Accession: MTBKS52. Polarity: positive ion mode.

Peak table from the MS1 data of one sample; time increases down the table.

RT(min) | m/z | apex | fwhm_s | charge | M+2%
15.51 | 563.531 | 2.4e1 | 8 | - | -
15.51 | 611.624 | 2.4e1 | 5 | - | -
15.51 | 114.017 | 2.4e1 | 13 | - | -
15.51 | 486.506 | 1.3e1 | 3 | - | -
15.51 | 105.959 | 1.3e1 | 5 | - | -
15.51 | 113.517 | 1.2e1 | 5 | - | -
15.52 | 616.587 | 4.9e1 | 5 | - | -
15.52 | 620.615 | 4.8e1 | 5 | - | -
15.52 | 632.621 | 4.3e1 | 3 | - | -
15.52 | 644.600 | 3.6e1 | 4 | - | -
15.52 | 600.557 | 3.6e1 | 4 | - | -
15.52 | 579.566 | 3.0e1 | 9 | - | -
15.52 | 507.466 | 1.4e1 | 6 | - | -
15.53 | 553.561 | 3.1e1 | 3 | - | -
15.53 | 480.454 | 2.4e1 | 5 | - | -
15.53 | 645.613 | 1.8e1 | 4 | - | -
15.53 | 457.331 | 1.4e1 | 5 | - | -
15.53 | 424.359 | 1.0e1 | 3 | - | -
15.53 | 458.810 | 8.1e0 | 4 | - | -
15.53 | 512.526 | 4.1e1 | 6 | - | -
15.53 | 565.556 | 3.5e1 | 13 | - | -
15.53 | 507.279 | 3.0e1 | 7 | - | -
15.53 | 556.587 | 2.2e1 | 4 | - | -
15.54 | 549.522 | 3.0e1 | 13 | - | -
15.54 | 521.496 | 1.9e1 | 3 | - | -
15.54 | 573.545 | 1.2e1 | 3 | - | -
15.55 | 636.638 | 5.1e1 | 4 | - | -
15.55 | 637.650 | 3.2e1 | 6 | - | -
15.55 | 575.546 | 3.0e1 | 2 | - | -
15.55 | 591.561 | 2.7e1 | 3 | - | -
15.55 | 167.984 | 2.2e1 | 2 | - | -
15.55 | 715.200 | 2.1e1 | 11 | - | -
15.55 | 492.462 | 1.9e1 | 4 | - | -
15.55 | 542.579 | 1.9e1 | 3 | - | -
15.55 | 689.663 | 1.8e1 | 5 | - | -
15.56 | 632.609 | 4.3e1 | 7 | - | -
15.56 | 558.503 | 2.7e1 | 4 | - | -
15.56 | 633.628 | 2.5e1 | 7 | - | -
15.56 | 598.626 | 2.4e1 | 5 | - | -
15.56 | 547.507 | 2.2e1 | 5 | - | -
15.56 | 466.436 | 1.8e1 | 4 | - | -
15.57 | 145.957 | 4.6e1 | 8 | - | -
15.57 | 582.592 | 4.2e1 | 7 | - | -
15.57 | 646.631 | 3.9e1 | 16 | - | -
15.57 | 614.565 | 3.2e1 | 7 | - | -
15.57 | 256.914 | 2.2e1 | 6 | - | -
15.57 | 137.966 | 1.3e1 | 6 | - | -
15.58 | 595.612 | 3.1e1 | 8 | - | -
15.58 | 570.602 | 2.1e1 | 3 | - | -
15.58 | 241.889 | 1.9e1 | 3 | - | -
15.58 | 661.657 | 1.6e1 | 9 | - | -
15.58 | 183.969 | 1.5e1 | 3 | - | -
15.58 | 285.924 | 1.1e1 | 4 | - | -
15.58 | 526.527 | 4.5e1 | 11 | - | -
15.58 | 537.518 | 2.9e1 | 2 | - | -
15.58 | 535.509 | 2.7e1 | 4 | - | -
15.58 | 704.694 | 2.1e1 | 4 | - | -
15.58 | 156.989 | 1.1e1 | 7 | - | -
15.58 | 302.896 | 1.1e1 | 4 | - | -
15.58 | 519.431 | 8.1e0 | 4 | - | -
15.59 | 616.578 | 4.9e1 | 10 | - | -
15.59 | 577.558 | 3.3e1 | 13 | - | -
15.59 | 642.597 | 2.9e1 | 10 | - | -
15.59 | 496.472 | 2.8e1 | 5 | - | -
15.59 | 154.972 | 1.4e1 | 6 | - | -
15.59 | 170.093 | 1.1e1 | 6 | - | -
15.59 | 479.428 | 8.8e0 | 6 | - | -
15.59 | 505.428 | 8.1e0 | 4 | - | -
15.60 | 574.539 | 4.4e1 | 8 | - | -
15.60 | 676.677 | 3.0e1 | 4 | - | -
15.60 | 586.535 | 2.8e1 | 4 | - | -
15.60 | 589.537 | 2.4e1 | 7 | - | -
15.60 | 100.956 | 2.2e1 | 6 | - | -
15.60 | 667.715 | 1.6e1 | 5 | - | -
15.60 | 246.884 | 1.1e1 | 6 | - | -
15.60 | 526.425 | 7.2e0 | 4 | - | -
15.61 | 522.500 | 4.9e1 | 13 | 1 | -
15.61 | 510.496 | 4.6e1 | 4 | - | -
15.61 | 632.618 | 4.4e1 | 6 | - | -
15.61 | 567.569 | 4.2e1 | 12 | - | -
15.61 | 165.990 | 3.6e1 | 5 | - | -
15.61 | 563.536 | 2.6e1 | 5 | - | -
15.61 | 663.465 | 1.4e1 | 9 | - | -
15.61 | 545.482 | 1.3e1 | 5 | - | -
15.62 | 664.671 | 4.4e1 | 16 | - | -
15.62 | 674.652 | 2.9e1 | 3 | - | -
15.62 | 506.465 | 2.5e1 | 11 | - | -
15.62 | 714.685 | 2.2e1 | 3 | - | -
15.62 | 647.622 | 2.1e1 | 7 | - | -
15.62 | 521.478 | 1.7e1 | 7 | - | -
15.62 | 615.561 | 1.5e1 | 4 | - | -
15.62 | 158.987 | 9.1e0 | 5 | - | -
15.63 | 186.982 | 5.0e1 | 21 | - | -
15.63 | 638.658 | 3.9e1 | 7 | - | -
15.63 | 245.885 | 3.7e1 | 4 | - | -
15.63 | 284.910 | 3.7e1 | 6 | - | -
15.63 | 539.543 | 3.4e1 | 14 | - | -
15.63 | 688.651 | 2.1e1 | 5 | - | -
15.63 | 573.514 | 1.8e1 | 6 | - | -
15.63 | 140.962 | 1.7e1 | 8 | - | -
